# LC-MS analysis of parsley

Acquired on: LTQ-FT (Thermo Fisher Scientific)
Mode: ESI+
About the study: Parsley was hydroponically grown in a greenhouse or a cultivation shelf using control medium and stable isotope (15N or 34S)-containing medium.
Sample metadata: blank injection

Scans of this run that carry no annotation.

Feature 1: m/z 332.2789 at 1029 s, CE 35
{"peaks": [[120.9183, 8], [127.9488, 15], [171.1611, 16], [251.0535, 8], [251.9503, 9], [253.7534, 8], [254.9671, 7], [272.8643, 12], [285.8790, 19], [287.0887, 24], [289.7553, 9], [290.8868, 85], [313.8639, 100], [326.1530, 32]]}

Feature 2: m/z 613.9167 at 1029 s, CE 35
{"peaks": [[281.3075, 46], [481.0187, 82], [568.1555, 100], [596.9694, 98]]}

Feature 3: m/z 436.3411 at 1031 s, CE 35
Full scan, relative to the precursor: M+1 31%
{"peaks": [[167.0338, 2], [238.8027, 1], [261.0278, 3], [330.0842, 1], [334.7779, 1], [357.7802, 2], [365.7960, 2], [378.0450, 3], [391.2411, 41], [392.1317, 100], [393.3799, 3], [396.0709, 2], [419.1128, 5], [419.8914, 5]]}

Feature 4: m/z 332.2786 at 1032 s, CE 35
{"peaks": [[113.1426, 8], [126.0413, 3], [135.0155, 7], [199.0039, 5], [253.7331, 7], [256.1626, 13], [269.2507, 5], [285.9213, 11], [287.0172, 35], [289.8738, 3], [290.7931, 60], [313.9468, 100], [314.7614, 8], [323.3161, 8]]}

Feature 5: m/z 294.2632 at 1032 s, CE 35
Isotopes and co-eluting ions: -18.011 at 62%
{"peaks": [[165.0699, 1], [172.9985, 3], [221.0540, 1], [249.1398, 100], [252.9460, 6], [275.8859, 3], [277.0129, 1]]}

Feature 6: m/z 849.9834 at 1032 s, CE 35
{"peaks": [[813.5527, 100]]}

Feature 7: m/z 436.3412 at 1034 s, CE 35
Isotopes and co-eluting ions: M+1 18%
{"peaks": [[149.1135, 3], [260.1256, 1], [279.0224, 2], [324.8784, 1], [390.9598, 100]]}

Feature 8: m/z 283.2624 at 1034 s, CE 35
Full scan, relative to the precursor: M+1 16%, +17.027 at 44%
{"peaks": [[94.9448, 12], [97.0214, 6], [108.9641, 11], [121.0801, 5], [135.0696, 18], [149.0260, 15], [163.1063, 9], [165.1782, 10], [177.1229, 7], [191.0453, 6], [241.2238, 5], [247.2931, 44], [265.1811, 100], [267.0657, 11]]}

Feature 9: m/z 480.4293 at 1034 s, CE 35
{"peaks": [[305.0900, 11], [373.3071, 8], [396.0432, 16], [408.2537, 12], [419.9663, 7], [420.9886, 8], [439.1638, 21], [439.9532, 11], [445.2322, 7], [454.8148, 21], [461.6841, 45], [462.9984, 100]]}

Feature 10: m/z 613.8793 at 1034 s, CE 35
{"peaks": [[358.9620, 63], [595.7443, 92], [597.1977, 100], [601.0200, 68]]}

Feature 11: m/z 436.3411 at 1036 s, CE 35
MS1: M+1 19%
{"peaks": [[149.0605, 3], [260.2796, 4], [278.7494, 1], [390.2149, 3], [391.0345, 100]]}

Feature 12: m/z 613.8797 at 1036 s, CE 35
{"peaks": [[356.2707, 29], [358.2388, 47], [436.1244, 37], [554.9184, 14], [567.3022, 100], [595.7394, 34]]}

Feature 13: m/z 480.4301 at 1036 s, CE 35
{"peaks": [[283.9846, 58], [397.0593, 40], [402.0045, 35], [426.9235, 35], [434.0394, 100], [435.0226, 91], [439.0018, 69], [439.8881, 45], [452.6981, 25], [461.7127, 38], [462.6719, 96], [463.3317, 42]]}

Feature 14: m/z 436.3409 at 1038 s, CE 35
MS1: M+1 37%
{"peaks": [[148.8474, 4], [260.3011, 1], [279.1364, 2], [346.8890, 1], [390.3441, 10], [390.9763, 100], [393.1293, 1], [394.8641, 1], [417.9744, 4], [419.0266, 2]]}

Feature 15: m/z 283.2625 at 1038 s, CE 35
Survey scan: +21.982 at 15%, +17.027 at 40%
{"peaks": [[95.0817, 14], [106.9736, 5], [109.0914, 13], [121.0664, 5], [135.0571, 20], [149.1311, 13], [163.0911, 7], [213.1850, 8], [237.1824, 7], [241.0843, 8], [241.9072, 9], [247.3062, 38], [265.1075, 100], [267.0174, 11]]}

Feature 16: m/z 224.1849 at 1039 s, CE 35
{"peaks": [[135.1174, 1], [177.9405, 5], [179.0417, 1], [182.9469, 69], [204.0541, 3], [205.9637, 10], [207.0530, 100], [208.0434, 40], [210.0168, 6]]}

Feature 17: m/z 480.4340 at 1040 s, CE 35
{"peaks": [[198.0240, 48], [282.0846, 51], [282.9700, 45], [306.1700, 37], [354.9748, 43], [413.8434, 74], [434.9904, 59], [437.9776, 93], [438.6957, 42], [440.3982, 93], [451.7310, 75], [462.0143, 100], [462.9203, 72], [465.2445, 64]]}

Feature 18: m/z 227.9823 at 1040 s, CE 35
{"peaks": [[94.9141, 2], [109.1358, 3], [120.9966, 3], [166.1416, 2], [168.9424, 4], [171.1004, 2], [181.1682, 3], [182.0533, 2], [186.8161, 100], [191.0961, 5], [196.1326, 3], [209.1601, 11], [210.1780, 5], [211.0303, 2]]}

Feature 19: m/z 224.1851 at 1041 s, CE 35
{"peaks": [[173.8590, 1], [177.1226, 2], [178.0868, 3], [180.0653, 1], [181.0945, 1], [182.9332, 76], [192.9010, 1], [200.8074, 2], [205.8009, 8], [207.0403, 100], [208.1449, 50], [209.0193, 1], [210.0378, 6]]}

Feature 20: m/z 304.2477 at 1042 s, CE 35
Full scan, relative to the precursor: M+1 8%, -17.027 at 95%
{"peaks": [[151.0125, 3], [163.9880, 2], [199.0700, 13], [217.0479, 2], [226.9116, 3], [241.0951, 5], [244.9891, 3], [258.1152, 4], [259.1003, 4], [262.8572, 20], [263.7675, 2], [286.2405, 54], [286.9818, 100], [295.8208, 2]]}

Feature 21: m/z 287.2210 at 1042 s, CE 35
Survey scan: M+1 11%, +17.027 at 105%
{"peaks": [[110.9616, 19], [163.1733, 12], [174.9718, 37], [186.9372, 32], [199.2462, 24], [203.0538, 14], [222.8832, 29], [225.0035, 58], [241.0848, 31], [243.2391, 16], [245.7975, 20], [269.1777, 100], [270.1622, 26], [271.1033, 23]]}

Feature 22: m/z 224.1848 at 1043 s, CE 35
{"peaks": [[152.1087, 1], [172.1152, 2], [177.1929, 1], [178.0400, 8], [179.0401, 2], [180.2293, 1], [181.8552, 1], [182.9795, 62], [200.7994, 5], [205.9525, 8], [207.0683, 100], [208.0902, 40], [209.2157, 1], [210.0451, 5]]}

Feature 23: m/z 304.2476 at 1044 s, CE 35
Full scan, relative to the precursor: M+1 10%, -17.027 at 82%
{"peaks": [[183.0338, 2], [199.0805, 12], [223.0983, 1], [226.7443, 1], [231.7587, 1], [258.8095, 3], [262.8532, 19], [274.0510, 3], [275.7823, 3], [276.7628, 1], [280.8420, 4], [284.7469, 1], [286.1362, 38], [286.8576, 100]]}

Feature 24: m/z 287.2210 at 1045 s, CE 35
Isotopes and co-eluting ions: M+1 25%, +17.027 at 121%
{"peaks": [[109.0377, 12], [111.0394, 12], [144.9518, 14], [149.0464, 20], [157.1408, 13], [161.1626, 13], [174.9407, 38], [187.2160, 11], [199.1678, 13], [223.0567, 35], [225.0182, 40], [269.1956, 100], [270.1249, 27], [270.9758, 21]]}

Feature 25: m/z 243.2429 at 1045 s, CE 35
{"peaks": [[85.1073, 3], [135.0728, 16], [141.8376, 6], [152.9423, 7], [171.1064, 4], [187.1286, 8], [198.1575, 100], [199.0626, 4], [201.1914, 9], [202.0822, 15], [207.0771, 10], [211.1902, 5], [225.2021, 74], [226.1756, 3]]}

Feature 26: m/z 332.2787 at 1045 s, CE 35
{"peaks": [[213.9796, 9], [253.9802, 10], [268.1490, 7], [271.8273, 13], [273.1195, 11], [286.1642, 7], [287.2063, 13], [288.1731, 6], [290.9159, 57], [307.0014, 4], [309.3524, 5], [313.9257, 100], [314.8093, 38], [316.9005, 12]]}

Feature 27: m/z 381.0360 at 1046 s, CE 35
{"peaks": [[163.0782, 7], [304.0731, 9], [310.9480, 12], [319.2818, 13], [321.9642, 52], [324.8909, 8], [334.9044, 10], [338.0632, 27], [339.8156, 36], [352.7198, 11], [362.9026, 100], [363.7112, 19], [365.1212, 35], [365.9884, 13]]}

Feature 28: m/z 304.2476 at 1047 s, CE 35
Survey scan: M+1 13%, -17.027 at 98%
{"peaks": [[111.0192, 1], [199.0965, 12], [218.9357, 4], [228.1452, 2], [245.1836, 3], [258.0223, 4], [262.8395, 100], [263.9261, 4], [280.8073, 23], [286.2442, 35], [286.8452, 69], [288.9299, 2]]}

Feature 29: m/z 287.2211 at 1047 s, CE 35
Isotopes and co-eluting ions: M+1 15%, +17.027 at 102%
{"peaks": [[108.9939, 11], [124.8924, 15], [149.1700, 20], [163.1145, 19], [174.9357, 53], [189.0287, 16], [191.0919, 20], [199.1406, 29], [222.8685, 18], [224.9755, 46], [227.1720, 11], [245.8642, 30], [269.1608, 100], [270.2620, 12]]}

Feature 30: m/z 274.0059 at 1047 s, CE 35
{"peaks": [[149.1002, 100], [160.9868, 16], [162.1360, 34], [163.1306, 71], [175.1458, 40], [177.1529, 22], [189.1336, 40], [190.9104, 54], [202.8678, 18], [214.9583, 61], [217.0152, 64], [218.1556, 22], [229.9543, 58], [250.8041, 15]]}

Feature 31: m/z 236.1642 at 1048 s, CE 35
{"peaks": [[151.0147, 10], [166.0202, 100], [180.1379, 2], [195.0025, 1], [221.1821, 3]]}

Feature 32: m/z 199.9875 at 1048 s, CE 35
{"peaks": [[69.0316, 3], [82.9337, 3], [97.0116, 3], [98.0315, 5], [108.1304, 4], [110.9738, 4], [112.0847, 3], [114.9898, 4], [158.9154, 100], [163.1122, 3], [176.8616, 3], [181.0180, 6], [182.0449, 9], [183.0392, 38]]}

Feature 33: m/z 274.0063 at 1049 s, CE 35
{"peaks": [[147.0462, 35], [159.1424, 24], [162.9620, 54], [176.1119, 36], [177.0535, 31], [203.1880, 38], [215.1527, 22], [217.2131, 60], [227.9613, 25], [233.1876, 35], [252.8391, 29], [255.3037, 100], [256.0921, 100], [256.9575, 37]]}

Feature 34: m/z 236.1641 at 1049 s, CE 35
{"peaks": [[151.0931, 8], [166.0118, 100], [180.1029, 1], [194.9149, 1], [221.0403, 5]]}

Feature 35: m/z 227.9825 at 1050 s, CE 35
{"peaks": [[97.0493, 1], [108.9567, 1], [121.0497, 2], [135.1375, 1], [164.9800, 1], [169.0585, 2], [171.9772, 2], [181.9535, 1], [185.2018, 1], [186.9376, 100], [192.1673, 2], [209.1318, 10], [210.0366, 7], [211.0756, 2]]}

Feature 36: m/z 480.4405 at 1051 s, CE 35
{"peaks": [[416.8124, 47], [434.2445, 27], [438.9754, 25], [446.9505, 32], [462.1466, 100]]}

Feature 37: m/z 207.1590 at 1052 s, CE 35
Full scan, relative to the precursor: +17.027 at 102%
{"peaks": [[88.9672, 27], [101.0299, 3], [106.8816, 3], [119.0248, 2], [123.0283, 3], [132.9090, 53], [145.1092, 34], [151.0567, 100], [161.0084, 2], [165.0685, 2], [179.0040, 3], [189.0800, 14], [190.9832, 4], [192.0092, 1]]}

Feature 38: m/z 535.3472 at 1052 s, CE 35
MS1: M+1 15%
{"peaks": [[265.1096, 6], [267.1422, 20], [281.0790, 39], [498.8977, 2], [516.5668, 2], [519.3510, 100], [521.3745, 3]]}

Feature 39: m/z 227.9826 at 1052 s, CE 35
{"peaks": [[94.9614, 1], [169.1356, 1], [186.8654, 100], [191.0736, 3], [193.2425, 2], [209.1140, 5], [210.0809, 4]]}

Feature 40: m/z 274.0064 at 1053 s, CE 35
{"peaks": [[121.1107, 24], [149.1712, 62], [175.1256, 23], [192.1140, 18], [201.0653, 17], [203.0936, 20], [214.9120, 21], [217.2117, 48], [227.9307, 28], [229.9066, 41], [232.9848, 42], [255.0915, 40], [256.0851, 100], [258.9961, 18]]}

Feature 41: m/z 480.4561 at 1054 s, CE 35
{"peaks": [[305.8556, 20], [363.3656, 27], [372.9666, 13], [388.9619, 16], [411.0004, 49], [421.8464, 19], [435.2822, 22], [446.9510, 29], [461.9580, 100], [463.4692, 36]]}

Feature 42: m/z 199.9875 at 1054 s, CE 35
{"peaks": [[80.9835, 2], [83.0482, 1], [83.9814, 2], [96.0124, 1], [97.0427, 3], [97.9268, 2], [107.0488, 1], [110.9297, 2], [121.9251, 2], [158.9574, 100], [176.9013, 1], [181.1032, 2], [182.0357, 4], [183.0679, 22]]}

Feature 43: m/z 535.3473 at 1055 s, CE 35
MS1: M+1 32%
{"peaks": [[265.0936, 6], [267.0181, 12], [281.0976, 45], [283.1003, 2], [507.3056, 2], [519.2827, 100]]}

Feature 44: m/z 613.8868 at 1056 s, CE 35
{"peaks": [[339.1765, 24], [355.7107, 25], [359.0499, 27], [395.4017, 21], [494.9870, 76], [596.0130, 100]]}

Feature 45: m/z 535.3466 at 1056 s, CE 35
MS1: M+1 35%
{"peaks": [[265.2032, 3], [267.1642, 10], [281.0677, 39], [283.0657, 1], [519.2421, 100]]}

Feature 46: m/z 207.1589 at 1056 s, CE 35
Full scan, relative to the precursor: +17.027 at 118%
{"peaks": [[88.9611, 25], [104.8878, 1], [106.9745, 2], [119.0222, 2], [133.0474, 50], [145.0644, 34], [148.8706, 3], [151.0622, 100], [160.9884, 2], [164.9113, 4], [189.1125, 17], [191.0141, 4], [191.9919, 2], [193.0624, 2]]}

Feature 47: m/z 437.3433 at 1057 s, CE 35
{"peaks": [[290.0093, 1], [323.3412, 2], [348.8753, 1], [365.0460, 3], [380.3044, 1], [391.2179, 4], [391.9065, 100], [392.8760, 1], [396.0264, 3], [396.8560, 1], [401.2781, 2], [419.3950, 7], [420.8647, 3], [428.3200, 1]]}

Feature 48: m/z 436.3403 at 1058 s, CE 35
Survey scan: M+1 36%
{"peaks": [[148.9048, 3], [260.3219, 2], [279.0800, 2], [391.0614, 100], [399.9981, 1]]}

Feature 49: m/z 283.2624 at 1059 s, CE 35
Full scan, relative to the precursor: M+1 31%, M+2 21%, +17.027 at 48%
{"peaks": [[81.0043, 5], [94.9633, 15], [109.1034, 19], [121.1471, 7], [122.9343, 5], [135.0651, 15], [149.1523, 18], [163.0541, 9], [191.1568, 6], [213.1167, 6], [241.1167, 7], [247.2002, 44], [265.1972, 100], [267.0535, 20]]}

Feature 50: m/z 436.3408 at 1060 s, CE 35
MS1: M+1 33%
{"peaks": [[148.8418, 3], [259.7129, 1], [260.8946, 4], [391.0467, 100], [419.0809, 1]]}

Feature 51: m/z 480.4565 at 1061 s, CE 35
{"peaks": [[146.8249, 20], [219.8497, 20], [373.8878, 72], [382.0548, 25], [393.0197, 21], [399.1623, 16], [421.0441, 46], [426.2548, 20], [435.0930, 18], [448.5085, 21], [461.5344, 14], [462.7480, 100]]}

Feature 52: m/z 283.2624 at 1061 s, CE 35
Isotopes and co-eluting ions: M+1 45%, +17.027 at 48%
{"peaks": [[81.0586, 6], [94.9548, 16], [109.0267, 17], [121.1306, 10], [135.0569, 19], [149.0476, 18], [151.1446, 7], [163.0182, 11], [191.1374, 7], [241.0869, 16], [241.9129, 7], [247.2104, 68], [265.1749, 100], [266.9935, 15]]}

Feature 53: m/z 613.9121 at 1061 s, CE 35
{"peaks": [[356.7173, 40], [516.1796, 100], [555.4916, 61], [568.2418, 58], [570.9655, 68], [595.8323, 91], [597.3968, 65]]}

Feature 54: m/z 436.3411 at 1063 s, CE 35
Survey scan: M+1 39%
{"peaks": [[149.0149, 2], [166.9448, 2], [258.7705, 1], [260.8147, 1], [279.1297, 1], [390.9502, 100], [417.9723, 1]]}

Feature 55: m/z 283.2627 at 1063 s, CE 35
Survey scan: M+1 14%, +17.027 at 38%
{"peaks": [[94.9751, 15], [97.0124, 6], [109.0148, 13], [120.9675, 7], [123.0163, 7], [135.1057, 20], [149.0280, 11], [151.1384, 8], [163.1931, 9], [213.0346, 4], [241.2478, 8], [247.2533, 48], [265.2632, 100], [267.1190, 13]]}

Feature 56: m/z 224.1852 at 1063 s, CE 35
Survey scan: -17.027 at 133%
{"peaks": [[167.9756, 1], [178.0483, 10], [179.0021, 1], [182.9357, 67], [205.9347, 6], [207.0929, 100], [208.0354, 38], [208.9254, 2], [209.9275, 3]]}

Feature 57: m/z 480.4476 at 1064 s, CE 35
{"peaks": [[381.7365, 73], [401.0284, 56], [421.1906, 44], [422.2394, 51], [431.7256, 48], [437.2231, 47], [438.9987, 37], [461.9154, 100], [462.8056, 64]]}

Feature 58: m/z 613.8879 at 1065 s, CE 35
{"peaks": [[568.1176, 15], [591.3920, 62], [593.8730, 38], [595.1075, 42], [596.1879, 100], [597.4371, 33]]}

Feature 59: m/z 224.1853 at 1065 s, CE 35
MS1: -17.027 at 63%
{"peaks": [[174.0158, 3], [177.0621, 1], [178.0008, 4], [179.2109, 1], [182.8875, 61], [200.8088, 6], [203.9444, 2], [207.0097, 100], [208.0689, 34], [210.0166, 3], [215.1746, 1]]}

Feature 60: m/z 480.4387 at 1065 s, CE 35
{"peaks": [[388.0760, 75], [400.8703, 21], [438.9896, 35], [441.8608, 29], [445.0782, 45], [462.1236, 68], [463.0207, 43], [464.1423, 100], [465.8646, 37]]}

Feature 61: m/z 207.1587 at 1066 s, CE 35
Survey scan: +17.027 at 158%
{"peaks": [[83.0690, 1], [89.0057, 23], [106.9837, 4], [119.0072, 4], [122.9701, 2], [133.0378, 51], [145.0518, 36], [146.9787, 1], [151.0636, 100], [161.0274, 4], [164.9552, 2], [179.0651, 2], [189.0978, 9], [190.9484, 6]]}

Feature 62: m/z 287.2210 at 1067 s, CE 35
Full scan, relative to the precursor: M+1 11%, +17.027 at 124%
{"peaks": [[108.9059, 8], [111.0658, 13], [135.1450, 10], [159.1266, 16], [175.0470, 38], [186.9027, 11], [203.0095, 13], [215.1024, 14], [223.0251, 34], [225.0432, 15], [243.2375, 14], [245.1143, 10], [269.1600, 100], [270.8708, 27]]}

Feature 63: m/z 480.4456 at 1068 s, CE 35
{"peaks": [[317.0729, 23], [382.0696, 53], [388.1001, 33], [417.8550, 30], [421.4642, 48], [422.6803, 36], [435.0834, 93], [462.3354, 100], [463.1343, 28], [464.0407, 43]]}

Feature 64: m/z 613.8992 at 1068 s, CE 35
{"peaks": [[282.0847, 35], [531.9395, 100], [595.0115, 38], [596.0259, 78], [597.5806, 33]]}

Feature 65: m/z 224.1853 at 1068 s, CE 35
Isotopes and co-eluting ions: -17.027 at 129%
{"peaks": [[177.8609, 4], [182.8600, 55], [200.8150, 4], [204.0824, 4], [205.9872, 5], [207.0976, 100], [208.1020, 33], [209.0423, 2], [210.1174, 3]]}

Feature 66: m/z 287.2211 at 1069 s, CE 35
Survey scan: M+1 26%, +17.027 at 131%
{"peaks": [[158.9524, 19], [160.9561, 17], [174.9470, 76], [199.1659, 41], [223.1664, 21], [224.9531, 61], [226.8229, 28], [241.2549, 25], [244.9438, 23], [246.0543, 32], [257.1523, 17], [269.0930, 100], [270.1537, 36], [271.0141, 42]]}

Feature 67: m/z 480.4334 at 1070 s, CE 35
{"peaks": [[268.0971, 24], [373.1405, 23], [382.9725, 49], [384.2162, 33], [405.9909, 37], [418.1213, 39], [434.2954, 28], [462.1306, 100]]}

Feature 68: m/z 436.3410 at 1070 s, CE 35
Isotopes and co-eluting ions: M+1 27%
{"peaks": [[149.0638, 4], [270.7116, 2], [363.1305, 1], [373.9240, 3], [377.8746, 3], [380.9372, 1], [391.2834, 30], [392.0627, 100], [392.9326, 2], [395.9657, 3], [400.8316, 1], [418.6673, 7], [419.2782, 1], [420.4983, 4]]}

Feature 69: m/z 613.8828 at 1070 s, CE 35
{"peaks": [[270.9185, 24], [345.0343, 37], [497.6648, 42], [553.3481, 100]]}

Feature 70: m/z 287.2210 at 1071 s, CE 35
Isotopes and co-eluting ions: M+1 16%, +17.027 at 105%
{"peaks": [[161.1711, 17], [174.9286, 42], [177.1914, 9], [179.1445, 17], [213.0562, 16], [217.2349, 9], [223.0123, 13], [224.9117, 52], [229.2810, 10], [241.0776, 17], [243.9357, 9], [269.1518, 100], [270.2563, 52], [271.0841, 34]]}

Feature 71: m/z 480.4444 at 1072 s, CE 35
{"peaks": [[373.1296, 53], [385.7881, 24], [417.2893, 57], [422.0482, 17], [434.0898, 57], [434.7576, 21], [437.3982, 96], [457.8798, 20], [461.7950, 100], [462.7854, 48], [464.9966, 32]]}

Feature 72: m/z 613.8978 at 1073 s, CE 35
{"peaks": [[515.7816, 58], [528.2958, 36], [539.1616, 100], [572.6371, 76], [598.8387, 54]]}

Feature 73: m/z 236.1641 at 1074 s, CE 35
{"peaks": [[151.0823, 9], [166.0155, 100], [180.1574, 1], [194.9440, 1], [221.1453, 3]]}

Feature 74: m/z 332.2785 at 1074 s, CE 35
{"peaks": [[178.1329, 4], [236.0325, 5], [243.9757, 3], [252.1845, 2], [256.0502, 2], [269.2649, 4], [272.9543, 6], [282.9907, 6], [286.2934, 7], [290.8293, 20], [304.1851, 8], [313.9068, 100], [314.6935, 4], [316.0067, 2]]}

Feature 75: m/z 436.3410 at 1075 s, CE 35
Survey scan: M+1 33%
{"peaks": [[260.2956, 4], [261.1795, 2], [310.9760, 2], [322.7273, 5], [339.1999, 3], [365.2041, 2], [382.2128, 2], [391.2046, 34], [392.1166, 100], [395.9428, 2], [396.9204, 3], [408.4010, 1], [418.8021, 8], [419.4289, 9]]}

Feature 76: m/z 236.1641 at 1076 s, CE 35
{"peaks": [[150.9952, 8], [166.0119, 100], [221.1083, 3]]}

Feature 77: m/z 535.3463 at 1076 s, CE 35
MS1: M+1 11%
{"peaks": [[264.9711, 2], [267.0253, 13], [281.1048, 45], [298.9687, 2], [494.0704, 1], [505.3232, 2], [507.6964, 1], [516.9838, 2], [517.6237, 1], [519.2342, 100]]}

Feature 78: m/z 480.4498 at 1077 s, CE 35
{"peaks": [[373.0328, 9], [430.9335, 25], [434.2520, 26], [443.9679, 29], [451.8890, 18], [462.6867, 29], [463.9251, 100]]}

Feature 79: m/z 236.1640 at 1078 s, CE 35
{"peaks": [[150.9285, 8], [165.9968, 100], [180.1266, 2], [221.0792, 4]]}

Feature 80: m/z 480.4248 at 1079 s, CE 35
{"peaks": [[141.0869, 39], [325.9605, 32], [357.8810, 18], [381.7789, 13], [400.9316, 19], [433.8777, 9], [438.6828, 38], [462.2826, 100], [463.1131, 12], [464.1582, 17], [465.1361, 32]]}

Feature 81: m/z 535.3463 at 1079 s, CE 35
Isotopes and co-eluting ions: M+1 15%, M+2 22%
{"peaks": [[249.0990, 2], [264.9807, 2], [267.0087, 14], [280.9926, 46], [283.1623, 1], [298.7056, 8], [325.8508, 1], [494.7143, 1], [499.1826, 1], [516.8251, 3], [519.2560, 100]]}

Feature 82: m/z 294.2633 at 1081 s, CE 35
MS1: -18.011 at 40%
{"peaks": [[173.2208, 1], [230.9465, 1], [234.8264, 2], [248.9931, 100], [253.0501, 3], [253.9527, 1], [275.9578, 4], [277.0028, 5]]}

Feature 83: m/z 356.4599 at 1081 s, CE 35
{"peaks": [[265.8126, 4], [268.2025, 40], [268.9405, 6], [279.2602, 8], [297.0114, 5], [298.0264, 19], [300.0111, 16], [311.2941, 78], [333.0238, 16], [338.3575, 100]]}

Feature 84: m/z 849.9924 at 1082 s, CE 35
{"peaks": [[249.7687, 100], [832.8870, 59]]}

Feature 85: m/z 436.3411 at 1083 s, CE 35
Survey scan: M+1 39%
{"peaks": [[149.0548, 4], [260.0457, 2], [278.7704, 4], [391.0099, 100]]}

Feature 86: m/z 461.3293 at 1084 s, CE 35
{"peaks": [[133.0653, 2], [148.8759, 2], [176.8687, 1], [191.0599, 24], [193.0608, 100], [195.2183, 1], [206.9323, 92], [209.0110, 37], [210.9886, 2], [225.1060, 12], [415.0276, 1], [425.1431, 3], [442.7232, 1], [445.2123, 2]]}

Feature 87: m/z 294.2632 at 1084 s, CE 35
{"peaks": [[202.7669, 2], [249.0725, 100], [252.8544, 4], [276.0128, 7], [277.0334, 2]]}

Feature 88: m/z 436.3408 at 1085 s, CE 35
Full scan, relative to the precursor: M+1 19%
{"peaks": [[149.0695, 2], [278.8769, 4], [373.3509, 1], [376.8019, 1], [390.9640, 100], [417.8691, 4], [419.2102, 3]]}

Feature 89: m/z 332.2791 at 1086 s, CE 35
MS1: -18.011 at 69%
{"peaks": [[200.8394, 3], [242.1290, 3], [251.7666, 3], [253.8919, 4], [255.0954, 10], [268.9210, 12], [287.1647, 4], [289.1411, 3], [290.9153, 12], [293.9654, 3], [295.8613, 2], [296.8482, 8], [313.9224, 100], [314.7037, 4]]}

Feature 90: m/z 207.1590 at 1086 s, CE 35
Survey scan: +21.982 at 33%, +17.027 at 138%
{"peaks": [[62.9820, 1], [88.9439, 24], [101.0032, 2], [107.0606, 1], [123.1515, 2], [132.9384, 54], [145.0791, 33], [149.1217, 1], [151.0179, 100], [162.8745, 3], [165.1065, 2], [166.0379, 2], [189.1094, 12], [190.9103, 3]]}

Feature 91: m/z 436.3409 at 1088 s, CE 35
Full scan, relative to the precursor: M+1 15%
{"peaks": [[148.9698, 4], [279.0913, 1], [390.9714, 100], [418.0484, 2]]}
